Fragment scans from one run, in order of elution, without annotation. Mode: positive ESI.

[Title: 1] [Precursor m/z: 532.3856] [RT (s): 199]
517.336 | 3
516.365 | 4
515.361 | 10
431.244 | 5
403.270 | 9
402.279 | 29
402.171 | 3
385.229 | 3
374.290 | 4
357.217 | 7
322.127 | 3
314.249 | 3
305.138 | 5
303.090 | 3
290.192 | 9
289.192 | 29
285.133 | 3
262.199 | 6
261.195 | 11
261.150 | 3
243.081 | 3
231.097 | 3
213.125 | 5
210.145 | 6
203.106 | 3
195.115 | 3
193.090 | 3
185.104 | 3
162.104 | 3
151.046 | 3
142.089 | 3
138.055 | 3
115.133 | 6
115.109 | 4
114.129 | 100
100.079 | 3

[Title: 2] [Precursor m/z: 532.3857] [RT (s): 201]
516.367 | 4
515.363 | 16
420.172 | 3
403.276 | 5
402.273 | 28
374.278 | 5
374.243 | 3
358.117 | 4
311.128 | 3
290.193 | 13
289.191 | 27
289.148 | 6
288.201 | 4
277.087 | 3
265.132 | 3
263.130 | 4
261.199 | 16
261.165 | 3
246.077 | 3
227.185 | 4
221.082 | 4
218.043 | 4
213.123 | 7
211.122 | 3
210.149 | 6
208.057 | 5
195.111 | 5
185.102 | 5
166.099 | 3
146.060 | 3
142.087 | 3
129.064 | 3
115.132 | 12
114.129 | 100
114.091 | 5
103.052 | 3

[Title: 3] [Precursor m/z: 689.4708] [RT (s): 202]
689.471 | 100
672.475 | 1
672.440 | 1
602.030 | 1
549.366 | 1
548.356 | 2
540.000 | 1
516.358 | 8
515.357 | 25
421.283 | 1
404.275 | 1
403.277 | 7
402.275 | 33
401.287 | 2
375.270 | 1
374.281 | 2
358.223 | 1
357.224 | 2
293.124 | 2
290.194 | 3
289.191 | 24
288.205 | 5
271.174 | 1
261.197 | 10
239.150 | 2
227.171 | 1
210.151 | 2
194.088 | 1
192.064 | 1
185.104 | 7
175.119 | 14
143.086 | 1
142.087 | 1
115.130 | 3
114.129 | 56
114.093 | 1

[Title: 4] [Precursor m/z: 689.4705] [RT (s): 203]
689.471 | 100
672.449 | 1
622.021 | 1
602.010 | 1
548.357 | 1
540.014 | 1
516.360 | 9
515.361 | 25
470.312 | 1
404.281 | 2
403.278 | 8
402.275 | 33
401.288 | 1
374.284 | 1
357.215 | 3
337.113 | 1
293.124 | 2
290.193 | 3
289.192 | 22
288.204 | 6
272.183 | 1
271.180 | 2
262.200 | 2
261.196 | 8
239.154 | 1
236.057 | 1
227.176 | 2
210.149 | 1
185.105 | 7
176.124 | 1
175.120 | 12
168.077 | 1
142.085 | 1
115.152 | 1
115.132 | 4
114.130 | 55

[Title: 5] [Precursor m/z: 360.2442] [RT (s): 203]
343.076 | 2
341.079 | 2
302.221 | 7
285.196 | 6
277.151 | 6
253.160 | 2
250.162 | 4
249.161 | 29
242.180 | 2
241.194 | 3
239.175 | 4
225.091 | 2
224.166 | 2
207.126 | 2
195.020 | 2
185.101 | 13
175.117 | 25
171.118 | 2
170.130 | 3
150.090 | 2
145.050 | 3
143.122 | 2
143.084 | 2
142.086 | 3
137.079 | 5
136.075 | 30
128.109 | 2
119.053 | 2
118.066 | 2
115.133 | 5
114.128 | 100
114.091 | 3
112.087 | 2
103.061 | 3
101.110 | 3
100.114 | 34

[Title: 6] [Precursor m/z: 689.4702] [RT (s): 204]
689.471 | 100
672.444 | 1
622.030 | 1
548.356 | 1
517.373 | 1
516.367 | 7
515.358 | 20
470.300 | 2
420.279 | 1
403.278 | 10
402.274 | 37
401.290 | 2
384.263 | 1
374.275 | 2
357.221 | 4
323.135 | 1
293.123 | 1
291.197 | 1
290.194 | 5
289.190 | 22
288.203 | 11
271.178 | 2
262.199 | 2
261.193 | 10
239.145 | 1
227.177 | 2
211.150 | 1
210.147 | 4
185.104 | 10
176.122 | 2
175.121 | 9
158.095 | 1
116.071 | 1
115.132 | 3
114.129 | 67
97.079 | 1

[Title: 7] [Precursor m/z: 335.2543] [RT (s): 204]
303.225 | 3
302.218 | 12
288.206 | 7
285.189 | 6
271.171 | 2
269.193 | 2
261.158 | 2
253.168 | 2
242.194 | 2
239.144 | 2
233.166 | 11
228.183 | 2
227.178 | 9
225.170 | 2
224.162 | 2
200.187 | 4
199.180 | 18
186.109 | 1
185.139 | 1
185.103 | 21
176.121 | 2
175.118 | 23
170.129 | 2
159.075 | 1
158.097 | 2
157.105 | 3
156.107 | 3
130.097 | 1
128.149 | 2
128.111 | 2
120.079 | 5
116.072 | 1
115.132 | 7
114.129 | 100
114.094 | 2
100.114 | 44

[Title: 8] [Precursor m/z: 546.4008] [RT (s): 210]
530.375 | 4
529.376 | 13
404.284 | 4
403.281 | 24
402.275 | 40
397.166 | 2
388.260 | 2
374.288 | 2
371.235 | 4
337.180 | 2
305.094 | 2
293.168 | 5
291.195 | 4
291.159 | 2
290.194 | 9
289.190 | 46
284.072 | 2
277.174 | 10
269.195 | 2
269.105 | 2
264.136 | 2
263.099 | 3
262.206 | 7
261.196 | 17
257.153 | 2
224.165 | 6
217.125 | 2
217.087 | 2
213.124 | 3
200.076 | 2
192.097 | 3
187.120 | 2
185.098 | 2
115.132 | 6
114.130 | 100
100.114 | 5

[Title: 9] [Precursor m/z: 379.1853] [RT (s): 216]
377.181 | 4
361.168 | 2
359.142 | 2
337.202 | 2
313.209 | 2
305.140 | 2
290.075 | 1
272.173 | 2
269.155 | 2
262.117 | 1
258.185 | 2
250.058 | 1
236.127 | 2
235.113 | 4
234.112 | 40
232.063 | 2
222.072 | 5
221.100 | 11
221.052 | 2
220.097 | 100
220.061 | 4
216.053 | 1
213.126 | 2
210.104 | 1
204.066 | 5
202.109 | 2
198.133 | 2
192.061 | 2
188.002 | 1
182.099 | 2
179.058 | 2
178.050 | 19
166.050 | 11
157.073 | 2
154.083 | 2
119.087 | 4

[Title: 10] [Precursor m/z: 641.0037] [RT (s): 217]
622.017 | 12
606.284 | 7
604.005 | 6
603.031 | 26
602.020 | 100
597.311 | 6
582.029 | 6
494.007 | 9
465.297 | 7
455.990 | 10
452.057 | 6
386.168 | 6
385.208 | 7
379.248 | 7
363.187 | 8
362.198 | 6
333.151 | 6
314.079 | 6
308.241 | 7
277.167 | 9
267.063 | 5
265.118 | 6
234.112 | 8
221.085 | 9
214.124 | 6
213.116 | 6
197.032 | 6
194.038 | 6
190.132 | 6
186.990 | 6
185.011 | 7
179.142 | 5
175.116 | 7
145.064 | 6
120.083 | 9
114.135 | 8

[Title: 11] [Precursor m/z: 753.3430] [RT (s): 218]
753.347 | 6
548.313 | 7
544.289 | 6
439.184 | 8
439.161 | 6
435.143 | 6
401.156 | 7
399.212 | 23
367.098 | 7
363.141 | 10
353.099 | 7
346.144 | 8
345.151 | 26
335.166 | 8
328.225 | 6
309.120 | 6
281.077 | 7
277.084 | 9
275.041 | 6
267.096 | 6
257.139 | 6
250.071 | 18
245.134 | 36
244.130 | 100
239.067 | 10
237.148 | 6
232.057 | 52
228.130 | 6
222.073 | 15
213.133 | 8
211.146 | 7
176.087 | 6
169.137 | 6
147.075 | 18
130.055 | 7
129.104 | 9

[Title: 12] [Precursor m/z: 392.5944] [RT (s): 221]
382.194 | 5
373.175 | 6
361.153 | 5
349.246 | 4
316.109 | 4
300.064 | 9
299.078 | 4
283.092 | 4
267.171 | 6
259.130 | 4
258.060 | 12
247.209 | 4
243.095 | 5
235.130 | 6
229.068 | 4
227.113 | 4
218.039 | 4
209.113 | 5
185.100 | 100
183.146 | 4
181.042 | 5
180.105 | 10
176.112 | 4
170.079 | 6
168.024 | 5
163.024 | 6
149.023 | 10
145.018 | 4
142.021 | 4
126.026 | 8
120.085 | 6
114.133 | 5
113.017 | 4
98.062 | 5

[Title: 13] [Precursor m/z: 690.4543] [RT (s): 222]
690.461 | 4
647.458 | 2
629.437 | 2
622.050 | 2
602.026 | 2
540.009 | 2
517.377 | 3
516.362 | 29
515.359 | 70
477.978 | 2
470.301 | 4
417.122 | 2
404.280 | 4
403.283 | 15
402.276 | 76
401.161 | 2
374.262 | 2
358.228 | 4
357.217 | 3
355.057 | 2
290.191 | 8
289.190 | 49
277.176 | 2
272.166 | 2
266.080 | 2
262.196 | 4
261.198 | 17
227.175 | 6
211.154 | 2
210.148 | 4
199.188 | 2
195.102 | 1
142.091 | 6
115.134 | 8
114.129 | 100
114.094 | 3

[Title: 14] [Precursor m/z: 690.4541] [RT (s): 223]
690.457 | 6
622.022 | 2
540.018 | 2
517.363 | 3
516.367 | 15
515.358 | 46
492.169 | 2
404.285 | 6
403.283 | 15
402.275 | 70
402.205 | 3
374.283 | 4
358.216 | 2
357.216 | 11
311.173 | 2
290.194 | 9
289.189 | 52
277.183 | 2
272.157 | 3
262.205 | 5
261.198 | 19
259.164 | 2
246.180 | 2
228.174 | 3
227.178 | 4
219.054 | 2
210.148 | 6
192.095 | 2
186.094 | 2
183.148 | 2
175.116 | 2
142.086 | 2
136.039 | 2
115.133 | 11
115.099 | 2
114.129 | 100

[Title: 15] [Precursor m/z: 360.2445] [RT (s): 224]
316.233 | 3
303.223 | 6
302.217 | 30
285.193 | 11
261.162 | 11
259.148 | 4
253.163 | 3
247.177 | 5
234.171 | 9
233.166 | 35
216.140 | 7
202.087 | 7
199.119 | 4
191.083 | 3
189.134 | 4
185.103 | 21
176.123 | 4
175.120 | 43
174.092 | 18
158.117 | 6
157.104 | 4
156.101 | 11
146.059 | 3
130.099 | 4
129.148 | 8
128.145 | 100
128.108 | 7
121.085 | 5
120.082 | 47
116.074 | 5
115.132 | 7
114.129 | 99
114.094 | 3
101.117 | 5
100.114 | 49
97.066 | 3

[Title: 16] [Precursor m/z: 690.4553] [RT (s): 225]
622.020 | 4
602.020 | 4
583.097 | 4
517.364 | 5
516.355 | 14
515.357 | 73
494.576 | 6
404.291 | 5
403.281 | 27
402.276 | 83
402.212 | 5
389.200 | 4
379.213 | 3
374.273 | 9
358.211 | 6
357.227 | 12
356.105 | 4
309.137 | 4
300.197 | 5
300.161 | 3
290.198 | 9
289.189 | 55
287.167 | 5
279.166 | 3
273.159 | 4
267.106 | 3
261.198 | 24
259.202 | 4
245.117 | 3
242.155 | 3
227.175 | 6
210.147 | 5
201.139 | 3
176.108 | 5
143.122 | 4
114.129 | 100

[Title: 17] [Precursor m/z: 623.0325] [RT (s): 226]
623.031 | 94
559.024 | 4
558.017 | 32
541.009 | 10
540.006 | 100
478.988 | 5
477.990 | 37
475.992 | 22
457.981 | 6
455.988 | 21
415.972 | 13
413.975 | 14
395.967 | 5
393.969 | 21
373.963 | 4
353.956 | 5
351.961 | 8
333.946 | 4
331.954 | 13
329.958 | 4
291.939 | 4
290.928 | 4
289.944 | 8
287.945 | 4

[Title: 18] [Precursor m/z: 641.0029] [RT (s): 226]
640.996 | 10
639.243 | 21
609.988 | 8
608.263 | 8
604.023 | 19
603.035 | 14
602.016 | 100
582.016 | 18
559.204 | 8
497.051 | 8
416.213 | 10
376.214 | 8
373.975 | 9
371.205 | 8
360.124 | 9
359.125 | 35
353.930 | 8
349.104 | 8
336.118 | 7
301.128 | 7
294.118 | 9
293.119 | 8
282.178 | 10
278.190 | 9
261.155 | 9
260.055 | 11
248.047 | 8
244.049 | 8
231.093 | 9
219.145 | 10
218.083 | 8
181.131 | 9
178.045 | 9
165.021 | 11
150.067 | 8
146.093 | 8

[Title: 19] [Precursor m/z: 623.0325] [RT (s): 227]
623.031 | 93
559.019 | 5
558.016 | 32
541.009 | 12
540.005 | 100
478.988 | 4
477.989 | 40
475.994 | 23
457.982 | 6
455.987 | 20
415.971 | 14
413.976 | 14
395.967 | 5
393.970 | 22
391.972 | 3
373.960 | 4
353.956 | 5
352.945 | 4
351.959 | 9
333.947 | 4
331.953 | 12
329.956 | 5
311.948 | 4
309.952 | 4
291.940 | 4
290.928 | 4
289.943 | 8
287.949 | 4
274.933 | 4
269.936 | 4
125.992 | 4

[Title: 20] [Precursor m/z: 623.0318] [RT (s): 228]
623.033 | 92
559.020 | 3
558.017 | 34
541.011 | 13
540.006 | 100
477.989 | 38
475.993 | 22
457.984 | 7
455.987 | 21
415.973 | 15
413.977 | 15
395.968 | 4
393.970 | 23
373.963 | 5
353.955 | 5
352.945 | 3
351.959 | 9
331.953 | 13
329.956 | 4
291.939 | 4
289.944 | 7
287.949 | 5
274.932 | 4
269.936 | 4

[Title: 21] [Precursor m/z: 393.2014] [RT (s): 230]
393.205 | 2
391.204 | 8
325.093 | 2
322.073 | 2
309.168 | 3
308.133 | 2
298.983 | 4
296.065 | 3
295.172 | 2
287.049 | 2
271.205 | 4
269.083 | 2
267.133 | 2
265.068 | 2
262.102 | 4
236.118 | 2
235.115 | 16
234.112 | 100
233.099 | 2
229.091 | 4
223.026 | 2
222.062 | 2
219.051 | 2
193.040 | 2
192.062 | 2
190.968 | 2
179.053 | 13
178.129 | 2
178.049 | 41
167.053 | 2
166.050 | 22
134.063 | 2
131.050 | 3
128.013 | 2
123.041 | 2
114.128 | 2

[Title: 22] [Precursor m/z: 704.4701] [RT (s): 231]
704.468 | 7
661.469 | 1
531.386 | 4
530.378 | 23
529.373 | 74
484.323 | 2
416.281 | 1
404.279 | 4
403.279 | 27
402.274 | 100
402.180 | 1
374.280 | 5
372.236 | 1
371.234 | 4
335.185 | 1
304.198 | 1
303.202 | 12
303.123 | 1
291.195 | 1
290.195 | 9
289.191 | 52
287.184 | 2
286.176 | 4
262.201 | 3
261.198 | 20
260.194 | 1
242.186 | 2
241.190 | 4
225.173 | 1
224.166 | 7
176.105 | 1
156.105 | 3
128.107 | 2
115.133 | 8
114.129 | 89
100.114 | 9

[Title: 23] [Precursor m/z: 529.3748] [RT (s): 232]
311.114 | 2
293.108 | 2
278.144 | 11
277.141 | 100
259.130 | 10
219.138 | 2
173.133 | 1
114.129 | 3

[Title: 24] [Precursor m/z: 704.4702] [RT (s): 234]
704.473 | 4
644.011 | 5
602.028 | 2
531.382 | 4
530.377 | 22
530.297 | 1
529.374 | 68
501.388 | 2
484.315 | 1
416.288 | 2
404.285 | 4
403.277 | 28
402.275 | 92
374.280 | 6
372.242 | 1
371.232 | 5
304.207 | 1
303.201 | 14
291.199 | 2
290.193 | 10
289.191 | 50
287.180 | 1
286.172 | 5
262.198 | 1
261.197 | 26
241.194 | 5
225.171 | 2
224.164 | 10
176.102 | 2
160.128 | 1
157.106 | 1
156.104 | 4
128.108 | 2
115.132 | 8
114.129 | 100
100.112 | 6

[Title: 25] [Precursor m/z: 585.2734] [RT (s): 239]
585.268 | 2
550.355 | 2
549.355 | 5
549.282 | 2
548.356 | 11
515.361 | 2
402.274 | 2
401.280 | 2
375.249 | 2
375.198 | 4
374.243 | 8
373.170 | 1
350.104 | 1
306.139 | 4
305.135 | 29
303.119 | 7
288.202 | 2
287.132 | 2
263.145 | 2
263.108 | 3
262.107 | 30
235.121 | 3
234.112 | 35
233.165 | 4
233.113 | 2
232.096 | 2
231.012 | 2
214.126 | 5
213.124 | 100
185.166 | 2
185.103 | 2
176.123 | 1
175.123 | 3
116.073 | 3
115.133 | 5
114.129 | 62

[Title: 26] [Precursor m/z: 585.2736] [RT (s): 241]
585.277 | 6
583.346 | 8
558.020 | 5
549.365 | 9
548.359 | 20
407.145 | 4
402.266 | 4
375.264 | 4
375.192 | 4
374.241 | 11
369.243 | 6
345.178 | 4
305.127 | 8
304.118 | 5
303.121 | 13
293.033 | 4
291.178 | 4
288.195 | 4
263.117 | 6
262.108 | 37
257.180 | 4
249.023 | 4
247.107 | 7
234.110 | 34
233.165 | 12
221.086 | 4
216.119 | 6
214.134 | 6
213.123 | 100
175.115 | 11
123.116 | 5
120.082 | 7
116.069 | 7
116.051 | 4
114.128 | 65
100.117 | 6

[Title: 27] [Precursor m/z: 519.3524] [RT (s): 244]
516.309 | 10
502.319 | 8
477.275 | 5
452.175 | 6
438.132 | 6
421.130 | 5
389.259 | 5
388.247 | 6
383.182 | 7
378.126 | 5
373.117 | 6
319.058 | 5
291.072 | 5
283.209 | 5
281.081 | 5
276.181 | 13
275.173 | 45
266.164 | 6
265.197 | 5
265.090 | 7
248.183 | 5
247.178 | 41
241.079 | 9
233.156 | 6
217.124 | 5
210.151 | 5
192.116 | 5
173.131 | 8
173.075 | 5
145.100 | 5
132.100 | 12
121.084 | 6
120.084 | 14
114.126 | 5
101.117 | 5
100.113 | 100

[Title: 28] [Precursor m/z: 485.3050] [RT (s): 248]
455.251 | 10
438.227 | 3
402.278 | 5
401.280 | 2
380.138 | 3
375.250 | 8
374.243 | 19
289.199 | 7
288.204 | 6
271.171 | 4
263.124 | 6
261.163 | 4
247.107 | 4
245.118 | 4
239.153 | 2
235.131 | 4
233.165 | 13
233.011 | 9
231.019 | 2
222.085 | 4
221.082 | 33
217.121 | 6
210.149 | 2
203.071 | 7
200.114 | 3
199.116 | 3
185.099 | 8
175.119 | 6
175.075 | 3
173.138 | 2
142.083 | 2
131.085 | 4
120.082 | 3
115.133 | 8
114.130 | 100
114.092 | 4

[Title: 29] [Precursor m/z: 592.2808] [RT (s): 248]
563.374 | 20
562.370 | 24
536.853 | 3
529.363 | 6
440.151 | 3
435.157 | 4
403.279 | 3
402.274 | 4
389.277 | 5
389.255 | 4
388.261 | 16
386.264 | 4
358.112 | 4
337.652 | 3
302.216 | 7
300.147 | 3
279.169 | 4
276.096 | 3
262.165 | 3
261.200 | 5
261.163 | 5
253.158 | 4
241.192 | 3
233.166 | 10
233.014 | 3
224.151 | 4
222.905 | 3
221.082 | 3
213.120 | 4
185.138 | 4
175.114 | 4
157.106 | 5
115.131 | 16
114.129 | 100
101.118 | 4
100.115 | 15

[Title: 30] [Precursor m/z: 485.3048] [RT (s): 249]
456.262 | 2
455.246 | 9
402.280 | 4
375.246 | 3
374.244 | 25
289.165 | 2
281.134 | 3
264.135 | 3
263.126 | 4
261.163 | 7
251.071 | 3
247.114 | 3
245.117 | 12
233.162 | 10
227.178 | 3
222.084 | 5
221.079 | 14
217.125 | 6
203.071 | 10
189.126 | 3
189.092 | 4
186.102 | 3
185.098 | 2
185.065 | 4
178.058 | 2
175.122 | 8
156.091 | 2
143.087 | 2
142.082 | 4
139.116 | 3
131.086 | 3
120.081 | 5
115.133 | 5
114.129 | 100
100.114 | 4
100.078 | 2

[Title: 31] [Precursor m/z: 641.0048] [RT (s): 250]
639.300 | 12
638.287 | 50
631.527 | 10
622.033 | 20
617.968 | 10
603.029 | 31
602.025 | 100
582.016 | 17
572.996 | 10
565.011 | 10
517.957 | 8
488.174 | 9
477.996 | 10
465.130 | 10
391.212 | 10
379.096 | 8
367.176 | 8
363.178 | 9
362.130 | 15
362.098 | 11
359.136 | 9
358.023 | 9
342.238 | 9
333.154 | 8
299.085 | 9
279.150 | 13
259.129 | 9
249.121 | 11
247.109 | 9
242.158 | 10
231.082 | 9
193.084 | 8
189.168 | 9
174.093 | 10
126.066 | 8
114.133 | 12

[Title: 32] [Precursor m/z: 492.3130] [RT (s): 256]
492.312 | 3
456.248 | 3
455.247 | 7
402.273 | 7
389.265 | 5
388.256 | 20
355.105 | 7
311.117 | 2
303.212 | 2
302.221 | 7
289.187 | 2
285.189 | 2
281.135 | 3
263.124 | 6
261.162 | 6
246.122 | 3
245.117 | 9
235.134 | 4
234.164 | 3
233.165 | 14
227.105 | 3
222.085 | 3
221.080 | 30
217.125 | 12
203.070 | 10
199.112 | 8
189.090 | 2
185.103 | 7
175.115 | 8
120.082 | 5
119.085 | 3
115.132 | 8
114.129 | 100
107.090 | 2
101.117 | 3
100.113 | 27

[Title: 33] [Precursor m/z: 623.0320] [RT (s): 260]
623.033 | 91
559.024 | 4
558.016 | 35
541.009 | 12
540.006 | 100
478.988 | 5
477.988 | 42
475.993 | 24
457.983 | 6
455.987 | 23
415.973 | 15
413.976 | 16
395.965 | 4
393.969 | 21
373.964 | 4
353.956 | 5
351.957 | 8
333.949 | 4
331.954 | 12
329.956 | 4
291.938 | 4
290.927 | 4
289.943 | 8
287.947 | 5
269.939 | 5

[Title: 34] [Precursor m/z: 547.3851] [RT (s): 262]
547.383 | 4
545.353 | 2
494.003 | 5
432.215 | 2
421.290 | 3
420.287 | 3
405.104 | 2
403.282 | 3
402.281 | 9
402.223 | 2
387.206 | 4
381.128 | 2
374.278 | 3
369.209 | 2
332.135 | 4
310.169 | 2
304.145 | 10
301.234 | 2
294.024 | 2
289.192 | 18
271.048 | 2
261.200 | 6
259.120 | 2
251.123 | 2
250.077 | 2
243.134 | 2
223.994 | 2
183.013 | 2
156.101 | 3
139.020 | 2
130.059 | 2
125.073 | 2
115.131 | 13
114.129 | 100
110.074 | 5
100.110 | 3

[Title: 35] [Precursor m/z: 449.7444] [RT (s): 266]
448.228 | 100
448.139 | 10
447.268 | 12
447.120 | 9
441.196 | 22
413.188 | 14
411.240 | 24
391.206 | 22
390.152 | 9
389.164 | 14
372.226 | 8
372.130 | 11
369.222 | 8
365.132 | 8
355.144 | 9
354.155 | 16
353.154 | 18
327.117 | 13
325.061 | 8
303.156 | 9
302.149 | 36
298.157 | 44
298.119 | 12
271.170 | 19
270.158 | 94
214.123 | 9
207.089 | 10
200.080 | 9
191.096 | 11
189.084 | 9
188.071 | 31
185.071 | 11
183.059 | 8
159.113 | 61
159.090 | 30
157.074 | 22

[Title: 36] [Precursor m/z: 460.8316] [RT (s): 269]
459.274 | 3
437.307 | 5
423.284 | 4
409.281 | 16
395.268 | 3
381.287 | 5
366.276 | 4
337.152 | 9
325.233 | 13
324.228 | 57
323.243 | 8
298.216 | 5
285.190 | 3
281.214 | 3
280.199 | 3
245.118 | 2
243.146 | 3
237.158 | 2
216.178 | 6
215.175 | 86
214.162 | 2
213.159 | 18
212.148 | 15
211.144 | 100
208.060 | 4
201.159 | 8
197.161 | 3
186.156 | 2
185.165 | 23
185.138 | 4
184.151 | 9
183.148 | 41
183.115 | 5
121.104 | 4
118.125 | 9
114.130 | 3

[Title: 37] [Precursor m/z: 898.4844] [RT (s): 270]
898.486 | 38
871.486 | 15
785.381 | 14
757.389 | 9
713.386 | 34
712.382 | 100
712.320 | 14
583.284 | 10
545.364 | 8
545.270 | 8
544.266 | 16
542.242 | 9
498.221 | 9
486.228 | 28
486.196 | 14
483.302 | 11
441.189 | 10
416.246 | 9
415.238 | 35
412.238 | 22
411.241 | 91
383.244 | 15
375.209 | 15
337.156 | 12
303.154 | 17
302.150 | 67
298.153 | 47
277.178 | 15
275.159 | 11
273.105 | 10
270.156 | 29
211.142 | 16
205.093 | 11
159.113 | 11
157.076 | 25
114.135 | 9

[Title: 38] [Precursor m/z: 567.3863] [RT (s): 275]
512.319 | 5
512.264 | 5
511.320 | 26
509.535 | 4
457.314 | 4
427.272 | 8
426.269 | 38
410.275 | 9
410.250 | 6
409.283 | 9
373.117 | 4
351.083 | 4
328.202 | 4
327.201 | 56
325.223 | 5
325.022 | 4
324.228 | 21
314.168 | 5
298.219 | 4
257.222 | 4
255.148 | 4
249.057 | 4
248.133 | 4
241.091 | 4
216.181 | 15
215.176 | 100
215.115 | 9
214.119 | 50
211.145 | 15
211.081 | 4
201.163 | 9
183.151 | 5
159.116 | 4
157.063 | 7
129.103 | 4
114.132 | 4

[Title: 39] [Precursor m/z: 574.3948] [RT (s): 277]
572.031 | 9
525.339 | 34
454.293 | 8
441.261 | 6
440.287 | 26
426.267 | 5
409.278 | 18
405.666 | 6
402.276 | 5
342.224 | 10
341.210 | 27
325.240 | 11
324.229 | 28
316.119 | 5
313.216 | 7
308.208 | 6
268.094 | 5
266.176 | 5
261.218 | 6
250.077 | 5
245.110 | 14
242.152 | 5
235.133 | 5
229.150 | 7
229.124 | 7
228.134 | 67
228.098 | 5
216.177 | 19
215.178 | 100
212.150 | 6
211.111 | 20
201.160 | 7
183.115 | 5
130.126 | 5
118.126 | 12
114.128 | 10

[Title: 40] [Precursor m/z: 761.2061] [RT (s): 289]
668.288 | 13
531.202 | 14
504.210 | 6
464.166 | 8
364.213 | 7
342.118 | 8
338.157 | 7
337.148 | 8
328.186 | 7
281.143 | 6
264.124 | 11
263.120 | 8
262.096 | 13
251.069 | 32
248.048 | 7
245.116 | 9
233.014 | 6
232.020 | 7
231.072 | 6
231.014 | 46
222.081 | 6
221.061 | 7
220.064 | 6
209.024 | 7
205.058 | 9
195.085 | 7
194.080 | 15
191.069 | 6
191.044 | 8
189.126 | 14
178.062 | 100
178.018 | 6
171.113 | 8
163.117 | 8
135.086 | 9
133.057 | 6

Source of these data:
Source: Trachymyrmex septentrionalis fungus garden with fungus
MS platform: maXis
Strain: JKS1884
Material: fungus garden
Method: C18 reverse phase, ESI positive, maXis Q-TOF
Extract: dichloromethane-methanol 2:1
Study: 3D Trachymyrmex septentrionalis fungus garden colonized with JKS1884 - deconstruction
